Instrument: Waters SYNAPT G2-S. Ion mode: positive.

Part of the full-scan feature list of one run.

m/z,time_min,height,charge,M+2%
163.123,0.68,1.8e3,-,-
159.092,0.68,1.2e3,-,-
233.118,0.68,1.2e3,-,-
295.190,0.68,9.0e2,-,-
208.132,0.68,9.0e2,-,-
277.215,0.68,8.5e2,-,-
191.070,0.68,7.8e2,-,-
294.243,0.68,7.0e2,-,-
365.194,0.68,6.9e2,-,-
277.179,0.68,6.0e2,-,-
263.163,0.68,5.7e2,-,-
111.080,0.68,5.2e2,-,-
133.052,0.69,1.9e3,-,-
213.112,0.69,1.2e3,-,-
221.117,0.69,6.3e2,-,-
225.160,0.71,2.4e3,-,-
117.057,0.71,8.3e2,-,-
139.087,0.73,2.2e3,-,-
347.184,0.73,1.6e3,-,-
175.087,0.73,1.4e3,-,-
260.129,0.73,5.6e2,-,-
377.194,0.73,4.8e2,-,-
136.076,0.75,1.9e3,-,-
151.087,0.75,1.4e3,-,-
214.086,0.75,9.0e2,-,-
243.113,0.75,8.8e2,-,-
182.117,0.75,8.6e2,-,-
206.081,0.76,1.9e3,-,-
225.148,0.76,1.7e3,-,-
138.091,0.76,1.6e3,-,-
179.082,0.76,1.4e3,-,-
345.168,0.76,1.3e3,-,-
179.118,0.76,1.2e3,-,-
234.113,0.76,9.1e2,-,-
193.133,0.76,8.2e2,-,-
192.102,0.78,2.4e3,-,-
125.060,0.78,2.4e3,-,-
123.117,0.78,2.4e3,-,-
194.081,0.78,2.3e3,-,-
209.153,0.78,2.3e3,-,-
165.068,0.78,2.3e3,-,-
224.092,0.78,2.3e3,-,-
165.127,0.78,2.3e3,-,-
215.142,0.78,2.3e3,-,-
193.122,0.78,2.3e3,-,-
155.083,0.78,2.2e3,-,-
141.070,0.78,2.2e3,-,-
185.131,0.78,2.2e3,-,-
115.054,0.78,2.2e3,-,-
248.128,0.78,2.2e3,-,-
107.085,0.78,2.2e3,-,-
233.153,0.78,2.2e3,-,-
217.122,0.78,2.2e3,-,-
161.132,0.78,2.2e3,-,-
159.117,0.78,2.1e3,-,-
162.091,0.78,2.1e3,-,-
114.066,0.78,2.1e3,-,-
175.112,0.78,2.0e3,-,-
241.154,0.78,2.0e3,-,-
171.116,0.78,1.9e3,-,-
249.148,0.78,1.9e3,-,-
263.127,0.78,1.9e3,-,-
203.143,0.78,1.9e3,-,-
147.081,0.78,1.9e3,-,-
235.169,0.78,1.9e3,-,-
217.157,0.78,1.9e3,-,-
181.133,0.78,1.9e3,-,-
329.173,0.78,1.8e3,-,-
247.132,0.78,1.8e3,-,-
201.127,0.78,1.8e3,-,-
123.080,0.78,1.7e3,-,-
153.102,0.78,1.7e3,-,-
126.092,0.78,1.7e3,-,-
288.124,0.78,1.7e3,-,-
224.128,0.78,1.7e3,-,-
135.092,0.78,1.6e3,-,-
238.106,0.78,1.6e3,-,-
205.097,0.78,1.6e3,-,-
177.091,0.78,1.6e3,-,-
219.174,0.78,1.6e3,-,-
210.112,0.78,1.6e3,-,-
138.055,0.78,1.6e3,-,-
189.091,0.78,1.6e3,-,-
249.121,0.78,1.6e3,-,-
222.148,0.78,1.6e3,-,-
219.112,0.78,1.5e3,-,-
252.123,0.78,1.5e3,-,-
192.066,0.78,1.5e3,-,-
294.135,0.78,1.5e3,-,-
117.070,0.78,1.5e3,-,-
280.117,0.78,1.4e3,-,-
222.112,0.78,1.4e3,-,-
264.159,0.78,1.4e3,-,-
109.065,0.78,1.4e3,-,-
221.079,0.78,1.4e3,-,-
167.118,0.78,1.4e3,-,-
254.101,0.78,1.3e3,-,-
143.086,0.78,1.3e3,-,-
149.133,0.78,1.3e3,-,-
141.102,0.78,1.3e3,-,-
180.066,0.78,1.2e3,-,-
363.178,0.78,1.2e3,-,-
125.096,0.78,1.2e3,-,-
282.133,0.78,1.2e3,-,-
187.111,0.78,1.2e3,-,-
229.156,0.78,1.2e3,-,-
218.082,0.78,1.2e3,-,-
146.096,0.78,1.2e3,-,-
306.132,0.78,1.2e3,-,-
248.091,0.78,1.2e3,-,-
152.107,0.78,1.1e3,-,-
220.096,0.78,1.1e3,-,-
212.127,0.78,1.1e3,-,-
217.097,0.78,1.1e3,-,-
139.112,0.78,1.1e3,-,-
294.169,0.80,2.4e3,-,-
200.107,0.80,2.4e3,-,-
250.093,0.80,2.4e3,-,-
221.153,0.80,2.3e3,-,-
277.104,0.80,2.3e3,-,-
265.178,0.80,2.2e3,-,-
226.143,0.80,2.2e3,-,-
263.164,0.80,2.2e3,-,-
135.117,0.80,2.1e3,-,-
251.138,0.80,2.1e3,-,-
120.081,0.80,2.1e3,-,-
206.117,0.80,2.1e3,-,-
167.070,0.80,2.0e3,-,-
240.159,0.80,2.0e3,-,-
109.101,0.80,2.0e3,-,-
206.154,0.80,1.9e3,-,-
194.117,0.80,1.8e3,-,-
161.096,0.80,1.8e3,-,-
163.075,0.80,1.8e3,-,-
267.169,0.80,1.8e3,-,-
231.113,0.80,1.7e3,-,-
236.128,0.80,1.7e3,-,-
220.133,0.80,1.7e3,-,-
207.100,0.80,1.6e3,-,-
193.085,0.80,1.6e3,-,-
200.128,0.80,1.6e3,-,-
228.159,0.80,1.4e3,-,-
279.158,0.80,1.4e3,-,-
226.107,0.80,1.4e3,-,-
240.123,0.80,1.3e3,-,-
212.164,0.80,1.2e3,-,-
253.142,0.80,1.1e3,-,-
128.071,0.80,1.0e3,-,-
233.129,0.80,9.2e2,-,-
258.113,0.80,8.7e2,-,-
161.059,0.80,8.1e2,-,-
425.156,0.81,2.4e3,-,-
327.140,0.81,2.3e3,-,-
223.107,0.81,2.1e3,-,-
251.149,0.81,1.9e3,-,-
295.166,0.81,1.8e3,-,-
198.112,0.81,1.4e3,-,-
291.120,0.81,1.4e3,-,-
210.149,0.81,9.0e2,-,-
315.227,0.84,2.2e3,-,-
329.155,0.84,2.2e3,-,-
109.076,0.84,9.5e2,-,-
236.091,0.86,2.2e3,-,-
181.108,0.86,1.5e3,-,-
265.122,0.86,1.2e3,-,-
287.091,0.86,8.9e2,-,-
161.107,0.86,6.2e2,-,-
615.400,0.86,5.9e2,-,-
213.123,0.88,2.4e3,-,-
396.237,0.88,1.6e3,-,-
142.098,0.88,9.5e2,-,-
324.192,0.88,8.0e2,-,-
231.078,0.88,7.4e2,-,-
186.059,0.88,5.7e2,-,-
271.096,0.89,1.8e3,1,-
299.053,0.89,1.4e3,-,-
221.127,0.89,1.3e3,-,-
200.164,0.89,1.2e3,-,-
185.094,0.89,1.2e3,-,-
295.151,0.89,1.1e3,-,-
186.113,0.89,9.1e2,-,-
214.125,0.89,8.0e2,-,-
275.124,0.89,7.5e2,-,-
193.097,0.89,7.0e2,-,-
122.024,0.89,6.2e2,-,-
165.054,0.89,5.9e2,-,-
125.025,0.89,4.7e2,-,-
485.083,0.91,6.9e2,-,-
246.044,0.91,6.1e2,-,-
230.078,0.93,1.6e3,-,-
447.126,0.93,8.2e2,-,-
451.116,0.93,4.8e2,-,-
319.105,0.95,1.4e3,-,-
288.070,0.95,9.3e2,-,-
433.123,0.96,1.5e3,1,-
148.112,0.96,8.4e2,-,-
654.174,0.96,5.3e2,-,-
171.113,0.96,5.3e2,-,-
449.101,0.98,1.2e3,-,-
244.028,0.98,9.6e2,-,-
